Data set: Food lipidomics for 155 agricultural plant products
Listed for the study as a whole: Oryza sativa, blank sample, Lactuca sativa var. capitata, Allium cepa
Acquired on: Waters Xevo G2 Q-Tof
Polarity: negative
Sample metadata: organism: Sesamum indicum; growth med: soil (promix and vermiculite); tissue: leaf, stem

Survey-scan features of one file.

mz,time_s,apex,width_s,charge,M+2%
810.670,355,1.7e2,7,-,-
109.038,356,6.4e2,10,-,-
783.653,356,3.7e2,6,-,-
1055.745,356,2.5e2,4,-,-
795.653,356,2.0e2,6,-,-
130.038,356,1.3e2,9,-,-
853.700,356,4.5e2,5,-,-
887.676,357,2.5e2,13,-,-
1027.761,357,2.4e2,4,-,-
915.702,358,6.4e2,6,-,-
142.883,358,2.6e2,3,-,-
803.555,358,1.8e2,6,-,-
931.736,358,4.7e2,9,-,-
754.652,358,4.1e2,4,-,-
825.541,358,1.3e2,6,-,-
938.530,359,2.4e2,7,-,-
902.661,359,2.5e2,3,-,-
923.684,359,2.5e2,5,-,-
955.710,359,2.3e2,3,-,-
191.022,360,5.1e2,7,-,-
195.808,360,4.0e2,2,-,-
764.631,360,2.9e2,4,-,-
485.278,360,1.7e2,5,-,-
947.728,360,5.1e2,2,1,-
781.625,360,4.5e2,4,-,-
157.048,360,2.8e2,3,-,-
937.520,361,2.3e2,3,-,-
693.455,361,2.3e2,5,-,-
894.612,362,3.3e2,2,-,-
911.610,362,3.3e2,5,-,-
577.518,362,3.0e2,4,-,-
695.460,362,2.2e2,3,-,-
862.648,362,5.4e2,2,-,-
983.730,362,3.6e2,3,-,-
841.634,362,3.1e2,4,-,-
517.457,362,4.8e2,2,-,-
696.666,362,4.1e2,4,-,-
888.661,362,4.0e2,2,-,-
1439.894,362,3.6e2,2,-,-
695.473,362,2.7e2,7,-,-
912.679,362,1.6e2,4,-,-
1081.768,363,6.7e2,6,1,-
671.464,363,3.7e2,3,-,-
697.494,363,3.2e2,6,-,-
954.726,363,2.5e2,2,-,-
925.574,363,1.3e2,2,-,-
299.200,363,2.9e2,5,-,-
984.746,363,2.4e2,2,-,-
195.814,364,4.9e2,3,-,-
219.845,364,5.3e2,3,-,-
938.554,365,4.8e2,4,1,-
694.453,365,1.7e2,4,-,-
734.641,366,3.7e2,4,-,-
180.838,366,3.1e2,5,-,-
783.669,366,1.9e2,6,-,-
781.659,367,4.1e2,5,-,-
735.627,367,3.4e2,3,-,-
695.470,367,1.7e2,6,-,-
781.675,368,4.2e2,5,-,-
136.050,368,1.6e2,6,-,-
1031.760,368,1.2e2,4,-,-
704.618,369,4.9e2,9,1,-
669.452,369,3.6e2,4,-,-
730.636,370,6.9e2,5,-,-
795.672,370,2.7e2,2,-,-
874.675,370,2.5e2,8,-,-
320.715,370,2.4e2,5,-,-
123.056,370,2.0e2,4,-,-
856.645,370,5.8e2,4,-,-
901.680,370,2.4e2,4,-,-
792.694,370,2.4e2,2,-,-
131.036,370,1.2e2,5,-,-
793.669,371,6.2e2,5,-,-
796.664,371,4.9e2,4,-,-
883.665,371,4.7e2,5,-,-
1003.750,371,4.5e2,5,1,-
838.613,371,4.4e2,4,-,-
946.757,372,3.6e2,8,-,-
938.540,372,2.8e2,5,-,-
587.513,372,1.6e2,4,-,-
1012.716,372,1.4e2,5,-,-
873.673,372,5.5e2,5,-,-
962.724,373,4.1e2,5,1,-
959.729,373,5.8e2,3,-,-
670.453,373,2.7e2,7,-,-
1029.759,373,2.4e2,5,-,-
806.613,373,1.7e2,4,-,-
102.935,373,1.4e2,3,-,-
714.617,374,2.4e2,2,-,-
159.975,374,2.0e2,6,-,-
827.648,374,1.8e2,3,-,-
107.022,374,1.7e2,4,-,-
960.734,375,5.4e2,4,-,-
935.708,375,4.9e2,6,-,-
937.692,375,2.7e2,1,-,-
669.442,375,4.3e2,1,-,-
693.457,375,2.1e2,3,-,-
727.651,375,2.0e2,3,-,-
900.736,375,1.9e2,9,-,-
695.461,376,6.3e2,1,-,-
959.743,376,5.9e2,4,-,-
853.645,376,4.9e2,6,-,-
111.008,376,2.3e2,2,-,-
123.055,376,1.5e2,2,-,-
533.536,376,1.6e2,1,-,-
877.660,376,7.1e2,4,-,-
902.666,376,7.0e2,3,1,22
197.806,376,6.3e2,2,-,-
1443.962,376,2.4e2,4,-,-
320.716,376,2.4e2,2,-,-
1444.902,376,1.7e2,3,-,-
897.666,376,1.3e2,2,-,-
199.809,376,2.4e2,2,-,-
854.658,376,1.9e2,3,-,-
889.685,376,1.5e2,2,-,-
802.563,377,2.2e2,5,-,-
938.530,377,2.9e2,3,-,-
935.732,377,2.0e2,2,-,-
322.715,377,1.8e2,2,-,-
1081.797,377,1.7e2,3,-,-
191.018,378,6.2e2,3,-,-
726.671,378,4.4e2,2,-,-
148.051,378,4.2e2,2,-,-
1443.937,378,3.6e2,4,-,-
826.635,378,2.4e2,4,-,-
937.539,378,2.4e2,5,-,-
299.198,378,4.4e2,1,-,-
695.462,378,4.3e2,4,-,-
915.687,378,3.1e2,2,-,-
960.720,378,2.0e2,2,-,-
888.709,378,4.9e2,3,-,-
584.536,378,3.2e2,2,-,-
712.668,378,2.0e2,2,-,-
195.808,378,5.0e2,2,-,-
1058.750,378,4.0e2,2,-,-
523.508,378,2.4e2,1,-,-
712.641,378,1.6e2,2,-,-
946.728,378,1.5e2,2,-,-
828.578,379,1.9e2,2,-,-
485.288,379,1.5e2,2,-,-
698.501,379,1.2e2,4,-,-
219.840,379,3.5e2,2,-,-
985.760,379,3.2e2,2,-,-
137.007,379,2.0e2,3,-,-
944.735,379,1.8e2,3,-,-
1030.789,379,1.4e2,3,-,-
902.670,379,5.9e2,2,-,-
914.685,379,4.2e2,3,-,-
1444.948,379,2.6e2,2,-,-
939.550,379,2.6e2,2,-,-
1081.777,379,2.1e2,3,-,-
576.517,379,1.8e2,2,-,-
451.453,380,6.5e2,4,-,-
107.028,380,2.8e2,2,-,-
926.608,380,1.9e2,2,-,-
672.477,380,1.9e2,2,-,-
144.879,380,3.5e2,2,-,-
693.582,380,3.1e2,2,-,-
717.632,380,2.2e2,2,-,-
824.564,380,1.9e2,3,-,-
136.052,380,1.6e2,8,-,-
986.759,380,1.4e2,3,-,-
911.691,380,6.8e2,3,-,-
576.501,380,1.9e2,2,-,-
691.444,380,4.8e2,1,-,-
794.698,380,3.1e2,2,-,-
532.479,380,2.9e2,1,-,-
826.632,380,1.9e2,1,-,-
743.647,381,6.8e2,1,-,-
887.679,381,5.5e2,2,-,-
322.714,381,2.2e2,2,-,-
1444.901,381,1.8e2,2,-,-
968.738,381,1.2e2,3,-,-
926.708,381,6.0e2,2,-,-
1058.753,381,4.8e2,3,1,-
593.550,381,3.4e2,2,-,-
672.466,381,3.2e2,2,-,-
800.553,381,2.1e2,3,-,-
183.021,381,2.0e2,1,-,-
673.487,381,1.4e2,3,-,-
109.041,381,7.1e2,7,-,-
191.016,381,6.6e2,3,-,-
738.655,381,6.1e2,3,-,-
903.678,381,3.8e2,2,-,-
575.499,381,3.6e2,2,-,-
915.704,381,2.6e2,3,-,-
199.806,381,4.1e2,3,-,-
796.675,381,3.6e2,2,1,-
697.490,381,3.3e2,2,-,-
604.542,381,2.1e2,4,-,-
680.643,381,1.9e2,3,-,-
811.675,381,1.5e2,2,-,-
716.634,382,6.9e2,2,-,-
808.633,382,4.5e2,3,-,-
671.460,382,3.6e2,3,-,-
134.033,382,1.3e2,1,-,-
576.514,382,3.8e2,2,-,-
798.678,382,4.1e2,2,-,-
938.549,382,2.2e2,3,-,-
764.602,382,2.1e2,4,-,-
144.884,382,2.0e2,3,-,-
959.743,382,1.6e2,3,-,-
221.836,382,1.4e2,2,-,-
775.669,383,6.3e2,3,1,-
829.665,383,4.8e2,2,-,-
824.663,383,3.9e2,4,-,-
796.689,383,3.3e2,2,-,-
810.659,383,1.8e2,2,-,-
794.719,383,4.5e2,2,-,-
902.684,383,2.6e2,1,-,-
219.848,383,2.1e2,2,-,-
885.678,383,6.9e2,1,-,-
669.442,383,4.0e2,5,-,-
912.708,383,3.4e2,2,-,-
943.718,383,2.1e2,2,-,-
743.656,383,7.0e2,3,-,-
824.647,383,2.2e2,2,-,-
1057.773,383,1.5e2,2,-,-
716.616,384,4.0e2,3,-,-
712.669,384,3.7e2,2,-,-
765.603,384,2.7e2,1,-,-
199.804,384,2.6e2,4,-,-
958.758,384,3.0e2,3,-,-
1084.773,384,2.4e2,2,-,-
901.665,384,2.3e2,2,-,-
852.646,384,5.7e2,5,-,-
874.674,384,5.4e2,2,-,-
749.639,384,4.0e2,3,-,-
603.533,384,3.0e2,7,-,-
134.895,384,1.3e2,2,-,-
718.636,384,3.9e2,3,-,-
937.529,384,3.8e2,1,-,-
673.483,384,2.4e2,1,-,-
740.661,384,2.2e2,2,-,-
221.843,384,1.8e2,2,-,-
197.809,385,4.8e2,5,-,-
1557.067,385,2.5e2,2,-,-
226.900,385,1.4e2,2,-,-
195.815,385,3.5e2,2,-,-
730.636,385,2.5e2,3,-,-
943.701,385,1.2e2,2,-,-
747.655,385,6.4e2,1,-,-
873.675,385,6.4e2,2,-,-
322.710,385,4.2e2,3,-,-
576.507,385,3.9e2,3,-,-
722.673,385,5.2e2,2,-,-
759.651,385,3.1e2,2,-,-
1442.920,385,2.6e2,2,-,-
124.054,385,1.9e2,2,-,-
134.036,385,1.7e2,4,-,-
786.659,386,3.8e2,1,-,-
827.629,386,2.9e2,2,-,-
767.639,386,2.7e2,2,-,-
760.644,386,2.6e2,3,1,-
437.436,386,5.5e2,2,-,-
728.634,386,5.1e2,3,-,-
882.645,386,3.5e2,3,-,-
322.714,386,2.6e2,3,-,-
121.039,386,5.6e2,1,-,-
555.482,387,2.3e2,4,-,-
1109.783,387,2.0e2,3,-,-
180.840,387,5.7e2,11,-,-
191.019,387,5.7e2,2,-,-
695.461,387,5.3e2,2,1,-
109.038,387,5.2e2,3,-,-
547.552,387,2.2e2,1,-,-
937.556,387,2.1e2,2,-,-
142.886,387,1.8e2,3,-,-
766.628,387,5.6e2,4,-,-
977.743,387,4.6e2,2,-,-
882.668,387,3.1e2,1,-,-
853.640,387,3.0e2,3,-,-
866.656,387,2.8e2,6,-,-
257.813,387,1.7e2,2,-,-
767.622,388,2.8e2,2,-,-
786.668,388,2.7e2,2,-,-
148.051,388,1.8e2,2,-,-
1032.775,388,3.2e2,2,-,-
1418.925,388,2.8e2,2,-,-
1558.079,388,2.1e2,2,-,-
142.881,388,2.4e2,2,-,-
1006.792,388,2.2e2,2,-,-
1467.926,388,1.9e2,2,-,-
670.462,388,1.6e2,2,-,-
693.453,388,3.8e2,3,-,-
106.040,388,1.6e2,3,-,-
199.806,389,3.2e2,2,-,-
1417.914,389,2.1e2,1,-,-
187.941,389,1.2e2,2,-,-
180.840,389,5.5e2,4,-,-
669.448,389,4.4e2,4,-,-
134.034,389,2.8e2,3,-,-
1033.784,389,2.3e2,5,-,-
756.460,389,2.1e2,1,-,-
286.753,389,1.5e2,3,-,-
672.462,389,1.9e2,3,-,-
766.621,389,6.4e2,3,-,-
1031.775,389,6.2e2,2,-,-
914.694,389,2.4e2,3,-,-
146.964,389,1.4e2,4,-,-
864.669,389,1.3e2,3,-,-
890.664,390,1.9e2,3,-,-
320.719,390,2.8e2,3,-,-
760.646,390,2.2e2,3,-,-
670.450,390,1.9e2,5,-,-
870.575,390,1.6e2,3,-,-
137.004,391,1.6e2,5,-,-
856.675,391,5.3e2,8,-,-
191.020,391,5.1e2,7,-,-
1032.790,391,4.7e2,3,-,-
863.673,391,2.5e2,3,-,-
697.478,391,1.4e2,2,-,-
116.931,391,1.3e2,2,-,-
695.460,391,3.2e2,4,-,-
1465.919,391,3.0e2,4,-,-
109.038,392,6.7e2,2,-,-
914.665,392,1.6e2,8,-,-
606.557,392,2.6e2,4,-,-
800.538,392,1.6e2,2,-,-
322.714,392,3.1e2,3,-,-
485.283,392,1.2e2,4,-,-
299.199,392,5.2e2,3,-,-
884.674,392,3.0e2,5,-,-
673.482,392,2.4e2,3,-,-
730.649,393,4.8e2,2,-,-
672.484,393,2.4e2,3,-,-
916.701,393,2.0e2,5,-,-
142.878,393,1.6e2,2,-,-
937.533,393,3.6e2,4,-,-
899.691,394,5.8e2,2,1,-
669.443,394,5.0e2,3,-,-
605.552,394,4.3e2,6,-,-
159.974,394,3.2e2,5,-,-
840.655,394,1.6e2,4,-,-
199.807,394,3.7e2,8,-,-
123.053,394,3.4e2,5,-,-
982.750,394,1.4e2,6,-,-
770.687,395,4.5e2,6,-,-
705.482,395,3.8e2,6,-,-
842.654,395,3.2e2,6,-,-
106.039,395,2.6e2,4,-,-
843.665,395,3.7e2,4,-,-
706.466,395,3.6e2,4,-,-
742.683,395,3.4e2,2,-,-
200.858,395,2.2e2,6,-,-
197.805,396,5.5e2,5,-,-
697.472,396,3.8e2,3,-,-
732.658,396,2.8e2,4,-,-
762.658,396,1.8e2,6,-,-
1466.936,396,1.3e2,3,-,-
669.453,396,3.8e2,4,-,-
771.694,396,3.7e2,6,-,-
761.660,396,2.0e2,3,-,-
730.649,397,4.7e2,4,1,108
787.687,397,4.0e2,6,-,-
880.682,397,2.5e2,3,-,-
774.659,397,2.5e2,5,-,-
219.849,397,2.4e2,4,-,-
891.684,397,2.3e2,4,-,-
724.688,397,6.1e2,6,1,-
199.804,397,2.7e2,3,-,-
136.048,397,1.5e2,3,-,-
1059.778,398,2.6e2,4,-,-
138.020,398,1.6e2,2,-,-
788.678,398,2.4e2,2,-,-
742.692,399,2.3e2,1,-,-
906.690,399,1.7e2,1,-,-
589.522,399,1.3e2,4,-,-
783.685,399,5.2e2,6,-,-
195.812,399,4.9e2,1,-,-
981.762,399,2.7e2,4,-,-
123.057,399,2.0e2,3,-,-
725.529,399,1.8e2,4,-,-
800.677,399,4.1e2,1,-,-
144.880,399,4.0e2,6,-,-
736.683,399,3.6e2,4,-,-
322.715,399,2.7e2,4,-,-
752.669,399,2.3e2,3,-,-
802.556,399,1.6e2,3,-,-
324.713,399,1.4e2,7,-,-
772.660,400,6.4e2,3,1,-
905.689,400,4.6e2,4,-,-
672.482,400,3.8e2,2,-,-
693.581,400,2.5e2,1,-,-
842.658,400,2.1e2,2,-,-
1445.934,400,5.6e2,2,-,-
799.676,400,4.9e2,4,-,-
608.476,400,1.8e2,2,-,-
889.705,400,5.4e2,2,-,-
134.895,400,1.7e2,6,-,-
219.845,401,3.8e2,3,-,-
695.455,401,2.9e2,1,-,-
898.669,401,1.7e2,2,-,-
897.669,401,1.5e2,7,-,-
1419.929,401,4.7e2,5,-,-
142.882,401,3.7e2,4,-,-
855.681,401,2.0e2,2,-,-
737.687,401,2.7e2,1,-,-
890.714,401,1.9e2,2,-,-
116.024,401,1.3e2,2,-,-
